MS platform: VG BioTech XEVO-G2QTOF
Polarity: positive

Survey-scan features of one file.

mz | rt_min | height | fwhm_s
186.076 | 0.94 | 4.6e2 | 1
441.105 | 0.94 | 4.5e2 | 1
324.010 | 0.94 | 3.9e2 | 1
168.066 | 0.94 | 3.5e2 | 2
225.016 | 0.94 | 7.0e2 | 1
433.023 | 0.94 | 3.5e2 | 1
131.035 | 0.94 | 3.3e2 | 0
307.079 | 0.94 | 3.1e2 | 1
128.042 | 0.94 | 7.1e2 | 3
476.158 | 0.94 | 5.2e2 | 2
286.094 | 0.94 | 3.6e2 | 1
705.172 | 0.94 | 3.0e2 | 2
271.083 | 0.94 | 7.0e2 | 2
739.167 | 0.94 | 6.7e2 | 1
558.100 | 0.94 | 5.3e2 | 1
149.066 | 0.94 | 4.4e2 | 1
523.192 | 0.94 | 3.6e2 | 1
277.002 | 0.94 | 3.4e2 | 2
456.053 | 0.94 | 3.2e2 | 1
102.092 | 0.94 | 3.0e2 | 3
838.131 | 0.95 | 6.6e2 | 1
143.034 | 0.95 | 6.4e2 | 2
243.028 | 0.95 | 4.6e2 | 2
712.698 | 0.95 | 4.6e2 | 1
205.117 | 0.95 | 4.6e2 | 2
253.073 | 0.95 | 4.3e2 | 1
559.095 | 0.95 | 3.0e2 | 2
363.068 | 0.95 | 6.6e2 | 2
652.244 | 0.95 | 4.0e2 | 1
496.014 | 0.95 | 3.2e2 | 1
307.011 | 0.95 | 3.0e2 | 1
289.057 | 0.95 | 2.9e2 | 1
836.122 | 0.95 | 6.3e2 | 1
326.118 | 0.95 | 5.3e2 | 2
259.084 | 0.95 | 3.6e2 | 1
81.033 | 0.95 | 3.1e2 | 1
102.058 | 0.95 | 3.0e2 | 1
664.113 | 0.95 | 2.9e2 | 1
101.023 | 0.95 | 4.4e2 | 1
174.044 | 0.95 | 4.3e2 | 1
225.010 | 0.95 | 2.9e2 | 1
140.994 | 0.95 | 4.5e2 | 5
223.061 | 0.95 | 4.5e2 | 2
171.029 | 0.95 | 3.9e2 | 3
839.131 | 0.95 | 3.5e2 | 3
161.042 | 0.95 | 3.0e2 | 1
723.195 | 0.96 | 5.0e2 | 1
131.035 | 0.96 | 3.3e2 | 2
307.004 | 0.96 | 2.8e2 | 2
230.991 | 0.96 | 3.5e2 | 1
685.244 | 0.96 | 3.4e2 | 1
657.067 | 0.96 | 3.3e2 | 1
95.050 | 0.96 | 3.3e2 | 1
344.135 | 0.96 | 3.1e2 | 1
144.103 | 0.96 | 6.7e2 | 1
113.023 | 0.96 | 5.8e2 | 1
348.071 | 0.96 | 5.3e2 | 3
788.140 | 0.96 | 5.2e2 | 2
441.104 | 0.96 | 3.6e2 | 1
143.123 | 0.96 | 3.4e2 | 1
133.141 | 0.96 | 5.3e2 | 2
168.990 | 0.96 | 4.6e2 | 1
836.125 | 0.96 | 4.2e2 | 2
482.104 | 0.96 | 4.0e2 | 1
505.182 | 0.96 | 3.0e2 | 1
307.085 | 0.96 | 7.3e2 | 3
279.049 | 0.96 | 6.7e2 | 3
664.125 | 0.96 | 3.5e2 | 0
128.106 | 0.96 | 3.5e2 | 2
739.171 | 0.96 | 3.3e2 | 1
133.049 | 0.96 | 3.0e2 | 2
146.116 | 0.96 | 2.9e2 | 2
837.106 | 0.96 | 6.1e2 | 1
130.086 | 0.96 | 4.9e2 | 1
388.179 | 0.96 | 3.6e2 | 2
181.048 | 0.96 | 3.4e2 | 2
128.071 | 0.96 | 3.4e2 | 1
410.026 | 0.96 | 3.2e2 | 1
577.099 | 0.96 | 3.0e2 | 1
307.081 | 0.97 | 6.0e2 | 1
335.073 | 0.97 | 3.8e2 | 3
150.979 | 0.97 | 3.7e2 | 4
113.025 | 0.97 | 3.4e2 | 2
172.064 | 0.97 | 3.4e2 | 2
664.117 | 0.97 | 4.8e2 | 2
650.206 | 0.97 | 4.7e2 | 2
147.073 | 0.97 | 3.8e2 | 1
172.102 | 0.97 | 3.6e2 | 1
486.028 | 0.97 | 3.3e2 | 2
219.026 | 0.97 | 5.7e2 | 3
204.082 | 0.97 | 3.8e2 | 1
228.048 | 0.97 | 3.6e2 | 2
290.081 | 0.97 | 3.2e2 | 1
277.029 | 0.97 | 5.6e2 | 2
410.012 | 0.97 | 4.6e2 | 3
216.970 | 0.97 | 3.6e2 | 1
307.102 | 0.97 | 2.9e2 | 1
225.014 | 0.97 | 5.2e2 | 1
219.029 | 0.97 | 4.9e2 | 3
494.012 | 0.97 | 4.0e2 | 1
324.013 | 0.98 | 7.1e2 | 2
175.111 | 0.98 | 4.4e2 | 1
405.018 | 0.98 | 3.7e2 | 1
172.059 | 0.98 | 3.1e2 | 3
739.147 | 0.98 | 2.9e2 | 1
461.201 | 0.98 | 2.9e2 | 1
157.024 | 0.98 | 4.5e2 | 2
405.010 | 0.98 | 5.7e2 | 2
139.044 | 0.98 | 3.4e2 | 1
381.038 | 0.98 | 2.9e2 | 1
241.155 | 0.98 | 4.1e2 | 0
160.092 | 0.98 | 3.1e2 | 1
490.169 | 0.98 | 3.2e2 | 1
346.046 | 0.99 | 6.5e2 | 1
325.114 | 0.99 | 6.3e2 | 1
139.040 | 0.99 | 4.2e2 | 1
180.051 | 0.99 | 4.0e2 | 2
89.023 | 0.99 | 3.2e2 | 2
175.025 | 0.99 | 4.8e2 | 1
163.062 | 0.99 | 4.2e2 | 1
368.003 | 0.99 | 4.1e2 | 3
414.050 | 0.99 | 3.7e2 | 1
99.046 | 0.99 | 3.3e2 | 1
160.097 | 0.99 | 4.5e2 | 1
230.990 | 0.99 | 4.2e2 | 4
219.032 | 0.99 | 3.0e2 | 1
277.939 | 1.00 | 6.6e2 | 1
97.030 | 1.00 | 5.2e2 | 1
174.080 | 1.00 | 3.1e2 | 1
161.044 | 1.00 | 3.1e2 | 1
124.037 | 1.01 | 4.6e2 | 1
116.074 | 1.01 | 3.2e2 | 1
216.968 | 1.01 | 3.2e2 | 1
383.090 | 1.01 | 6.3e2 | 1
324.014 | 1.02 | 4.6e2 | 2
219.966 | 1.02 | 4.0e2 | 1
321.965 | 1.02 | 3.7e2 | 1
172.059 | 1.02 | 3.7e2 | 1
306.001 | 1.02 | 3.1e2 | 1
405.008 | 1.02 | 5.8e2 | 2
277.032 | 1.02 | 4.8e2 | 2
219.026 | 1.02 | 4.8e2 | 1
494.999 | 1.02 | 3.9e2 | 1
193.069 | 1.02 | 3.2e2 | 2
261.033 | 1.02 | 4.1e2 | 1
324.007 | 1.02 | 3.1e2 | 1
285.910 | 1.03 | 3.8e2 | 1
162.020 | 1.03 | 4.2e2 | 1
95.015 | 1.03 | 4.0e2 | 1
162.022 | 1.03 | 4.0e2 | 3
495.006 | 1.04 | 6.4e2 | 3
216.965 | 1.04 | 3.3e2 | 1
263.009 | 1.05 | 3.4e2 | 0
216.969 | 1.05 | 4.2e2 | 3
131.035 | 1.05 | 3.9e2 | 1
261.036 | 1.05 | 3.2e2 | 1
310.082 | 1.05 | 3.7e2 | 2
230.988 | 1.05 | 3.1e2 | 1
128.950 | 1.08 | 6.2e2 | 4
177.957 | 1.08 | 3.6e2 | 2
150.981 | 1.08 | 2.9e2 | 2
130.967 | 1.08 | 3.6e2 | 3
140.996 | 1.09 | 3.3e2 | 1
177.955 | 1.09 | 4.1e2 | 2
172.096 | 1.09 | 3.6e2 | 1
309.096 | 1.09 | 6.1e2 | 1
230.987 | 1.09 | 3.2e2 | 1
143.030 | 1.09 | 3.2e2 | 1
322.963 | 1.10 | 5.6e2 | 1
206.957 | 1.10 | 3.6e2 | 2
263.013 | 1.10 | 4.1e2 | 1
321.966 | 1.10 | 5.8e2 | 1
186.999 | 1.10 | 4.4e2 | 2
275.992 | 1.10 | 3.5e2 | 1
115.036 | 1.10 | 3.4e2 | 2
141.021 | 1.10 | 3.5e2 | 1
285.910 | 1.11 | 5.5e2 | 2
159.945 | 1.11 | 3.6e2 | 3
140.993 | 1.11 | 2.9e2 | 1
113.963 | 1.11 | 3.8e2 | 2
321.961 | 1.11 | 6.0e2 | 5
322.970 | 1.11 | 5.7e2 | 2
89.022 | 1.11 | 4.0e2 | 1
175.021 | 1.12 | 5.3e2 | 1
162.020 | 1.13 | 3.4e2 | 5
363.973 | 1.13 | 2.9e2 | 1
335.978 | 1.13 | 3.1e2 | 2
202.950 | 1.13 | 7.6e2 | 6
130.965 | 1.13 | 4.3e2 | 2
310.094 | 1.13 | 3.0e2 | 1
230.985 | 1.14 | 4.5e2 | 1
229.976 | 1.14 | 3.8e2 | 2
177.957 | 1.14 | 3.2e2 | 1
175.023 | 1.14 | 5.4e2 | 2
95.011 | 1.14 | 5.8e2 | 1
233.060 | 1.14 | 3.0e2 | 1
160.062 | 1.14 | 3.0e2 | 1
263.014 | 1.15 | 4.0e2 | 1
175.021 | 1.16 | 5.7e2 | 0
113.964 | 1.16 | 4.5e2 | 1
130.966 | 1.17 | 6.2e2 | 7
143.033 | 1.17 | 3.5e2 | 2
175.024 | 1.17 | 6.6e2 | 3
230.990 | 1.17 | 4.8e2 | 2
111.010 | 1.17 | 4.0e2 | 1
229.954 | 1.18 | 3.5e2 | 1
187.000 | 1.18 | 2.9e2 | 3
233.061 | 1.18 | 3.5e2 | 1
148.063 | 1.18 | 3.1e2 | 1
263.020 | 1.18 | 3.5e2 | 1
131.033 | 1.19 | 5.0e2 | 3
230.986 | 1.19 | 3.8e2 | 1
113.964 | 1.19 | 5.1e2 | 4
174.077 | 1.19 | 4.1e2 | 3
72.081 | 1.20 | 3.4e2 | 3
177.043 | 1.20 | 3.2e2 | 1
381.081 | 1.21 | 3.3e2 | 1
263.961 | 1.21 | 5.3e2 | 1
124.037 | 1.21 | 3.4e2 | 2
201.957 | 1.21 | 4.1e2 | 3
174.073 | 1.21 | 3.4e2 | 1
230.991 | 1.22 | 4.0e2 | 2
98.985 | 1.22 | 2.8e2 | 1
111.007 | 1.22 | 5.9e2 | 2
148.059 | 1.22 | 3.2e2 | 1
437.978 | 1.22 | 3.5e2 | 1
124.040 | 1.23 | 5.2e2 | 3
309.096 | 1.23 | 4.4e2 | 2
128.951 | 1.24 | 5.3e2 | 2
158.962 | 1.24 | 7.3e2 | 5
335.940 | 1.25 | 5.1e2 | 3
201.955 | 1.25 | 4.9e2 | 1
335.945 | 1.25 | 5.3e2 | 2
263.960 | 1.25 | 6.8e2 | 1
158.959 | 1.25 | 6.3e2 | 1
335.981 | 1.25 | 3.5e2 | 1
263.957 | 1.25 | 7.7e2 | 4
179.051 | 1.25 | 4.0e2 | 1
111.008 | 1.27 | 7.2e2 | 5
115.040 | 1.27 | 3.3e2 | 3
148.060 | 1.27 | 4.3e2 | 2
115.037 | 1.28 | 3.0e2 | 1
160.061 | 1.28 | 5.2e2 | 3
101.024 | 1.28 | 4.5e2 | 2
189.037 | 1.28 | 3.8e2 | 3
160.098 | 1.28 | 3.7e2 | 2
160.094 | 1.28 | 3.0e2 | 1
245.946 | 1.29 | 2.9e2 | 1
201.958 | 1.29 | 4.2e2 | 2
393.982 | 1.30 | 4.6e2 | 5
162.023 | 1.30 | 5.3e2 | 1
233.062 | 1.30 | 4.8e2 | 1
113.964 | 1.30 | 3.6e2 | 4
335.941 | 1.30 | 6.3e2 | 2
202.950 | 1.31 | 6.0e2 | 2
162.019 | 1.31 | 5.4e2 | 1
230.994 | 1.31 | 3.4e2 | 1
263.956 | 1.31 | 6.9e2 | 2
437.969 | 1.31 | 3.0e2 | 1
335.945 | 1.32 | 4.1e2 | 1
189.041 | 1.32 | 4.1e2 | 1
172.099 | 1.32 | 3.6e2 | 1
393.986 | 1.32 | 5.3e2 | 2
263.964 | 1.32 | 3.5e2 | 1
175.021 | 1.33 | 3.2e2 | 1
263.953 | 1.33 | 6.3e2 | 1
133.032 | 1.33 | 5.6e2 | 3
142.123 | 1.33 | 2.9e2 | 2
141.957 | 1.34 | 6.9e2 | 2
172.978 | 1.34 | 4.0e2 | 2
201.955 | 1.35 | 5.9e2 | 1
291.954 | 1.35 | 2.9e2 | 1
251.070 | 1.36 | 3.1e2 | 1
172.097 | 1.36 | 3.9e2 | 3
111.008 | 1.36 | 6.6e2 | 1
393.982 | 1.37 | 4.9e2 | 2
180.050 | 1.37 | 4.1e2 | 2
148.057 | 1.37 | 3.1e2 | 0
245.062 | 1.37 | 3.0e2 | 1
172.975 | 1.37 | 4.6e2 | 2
290.083 | 1.38 | 3.6e2 | 2
251.071 | 1.38 | 3.8e2 | 2
335.944 | 1.38 | 6.2e2 | 1
340.083 | 1.39 | 3.2e2 | 2
180.054 | 1.39 | 4.3e2 | 1
230.990 | 1.39 | 2.9e2 | 2
291.956 | 1.40 | 3.5e2 | 1
291.064 | 1.40 | 2.8e2 | 1
130.050 | 1.40 | 4.9e2 | 2
175.023 | 1.40 | 4.4e2 | 4
148.061 | 1.40 | 4.2e2 | 2
437.976 | 1.41 | 5.5e2 | 1
130.967 | 1.41 | 5.5e2 | 2
128.950 | 1.41 | 4.2e2 | 3
201.954 | 1.41 | 5.3e2 | 3
202.952 | 1.41 | 4.7e2 | 1
291.951 | 1.42 | 5.7e2 | 5
198.148 | 1.43 | 3.1e2 | 2
201.961 | 1.43 | 2.9e2 | 2
202.954 | 1.43 | 4.8e2 | 2
335.937 | 1.44 | 7.6e2 | 1
230.990 | 1.44 | 6.2e2 | 1
310.086 | 1.45 | 5.0e2 | 1
202.950 | 1.45 | 4.4e2 | 2
438.970 | 1.46 | 5.7e2 | 1
113.963 | 1.46 | 3.6e2 | 4
148.060 | 1.46 | 3.5e2 | 3
310.092 | 1.46 | 4.9e2 | 1
140.005 | 1.46 | 3.8e2 | 3
201.951 | 1.46 | 5.7e2 | 1
128.953 | 1.47 | 3.4e2 | 1
391.990 | 1.47 | 3.2e2 | 1
335.938 | 1.47 | 6.2e2 | 1
287.978 | 1.47 | 2.9e2 | 1
158.958 | 1.47 | 5.4e2 | 1
230.991 | 1.48 | 6.6e2 | 3
130.021 | 1.48 | 3.9e2 | 2
438.986 | 1.48 | 5.4e2 | 1
202.957 | 1.48 | 3.9e2 | 1
190.108 | 1.49 | 2.9e2 | 1
201.956 | 1.49 | 7.7e2 | 8
438.978 | 1.49 | 7.1e2 | 2
144.101 | 1.49 | 3.6e2 | 1
201.953 | 1.49 | 6.3e2 | 2
287.973 | 1.50 | 3.2e2 | 1
309.088 | 1.50 | 2.9e2 | 1
130.966 | 1.51 | 5.0e2 | 2
230.989 | 1.51 | 5.1e2 | 1
130.020 | 1.51 | 3.6e2 | 1
394.992 | 1.51 | 3.3e2 | 1
140.005 | 1.52 | 3.2e2 | 2
438.978 | 1.52 | 5.0e2 | 1
148.060 | 1.53 | 5.6e2 | 4
172.098 | 1.53 | 2.9e2 | 1
437.970 | 1.54 | 5.2e2 | 1
201.956 | 1.55 | 4.7e2 | 3
438.982 | 1.55 | 3.1e2 | 1
148.059 | 1.55 | 5.0e2 | 1
130.965 | 1.55 | 4.7e2 | 1
230.992 | 1.56 | 3.7e2 | 1
111.010 | 1.56 | 4.8e2 | 1
157.015 | 1.59 | 4.3e2 | 2
263.958 | 1.60 | 3.6e2 | 4
202.951 | 1.60 | 5.9e2 | 2
335.940 | 1.60 | 3.7e2 | 4
190.075 | 1.60 | 3.6e2 | 0
128.951 | 1.62 | 6.1e2 | 4
263.958 | 1.65 | 3.3e2 | 1
182.082 | 1.65 | 3.9e2 | 1
202.956 | 1.65 | 4.8e2 | 1
130.966 | 1.66 | 6.1e2 | 3
148.065 | 1.67 | 3.0e2 | 1
157.014 | 1.67 | 3.8e2 | 5
113.964 | 1.71 | 3.3e2 | 3
308.096 | 1.71 | 4.4e2 | 1
202.948 | 1.72 | 3.3e2 | 2
148.060 | 1.72 | 5.3e2 | 7
172.061 | 1.74 | 3.8e2 | 1
172.059 | 1.74 | 3.1e2 | 1
139.005 | 1.75 | 3.4e2 | 2
169.977 | 1.76 | 3.0e2 | 2
221.088 | 1.77 | 3.3e2 | 2
230.984 | 1.78 | 4.1e2 | 2
139.001 | 1.79 | 3.5e2 | 4
186.956 | 1.79 | 3.8e2 | 2
241.153 | 1.80 | 4.2e2 | 4
136.079 | 1.80 | 3.9e2 | 1
130.051 | 1.80 | 3.1e2 | 3
113.964 | 1.80 | 3.5e2 | 1
308.089 | 1.80 | 6.6e2 | 4
133.105 | 1.80 | 4.3e2 | 1
169.977 | 1.81 | 3.1e2 | 1
133.103 | 1.82 | 3.1e2 | 1
308.084 | 1.82 | 4.6e2 | 1
186.959 | 1.82 | 3.0e2 | 1
138.092 | 1.83 | 4.9e2 | 3
171.993 | 1.83 | 3.8e2 | 1
138.999 | 1.84 | 3.5e2 | 1
202.952 | 1.85 | 6.2e2 | 5
169.976 | 1.85 | 4.0e2 | 4
176.039 | 1.86 | 4.5e2 | 2
202.952 | 1.86 | 6.8e2 | 4
136.061 | 1.86 | 3.6e2 | 3
241.157 | 1.86 | 2.9e2 | 4
176.036 | 1.87 | 4.8e2 | 2
307.088 | 1.87 | 4.1e2 | 1
176.043 | 1.87 | 3.2e2 | 1
307.082 | 1.88 | 4.0e2 | 2
200.166 | 1.88 | 3.1e2 | 1
202.182 | 1.88 | 3.1e2 | 1
129.021 | 1.89 | 2.9e2 | 1
307.085 | 1.90 | 2.9e2 | 1
308.087 | 1.90 | 4.9e2 | 1
139.002 | 1.90 | 3.3e2 | 1
186.077 | 1.91 | 4.2e2 | 1
186.076 | 1.91 | 3.8e2 | 2
202.949 | 1.91 | 5.4e2 | 1
200.165 | 1.91 | 5.2e2 | 2
166.085 | 1.92 | 3.4e2 | 1
152.057 | 1.92 | 5.5e2 | 2
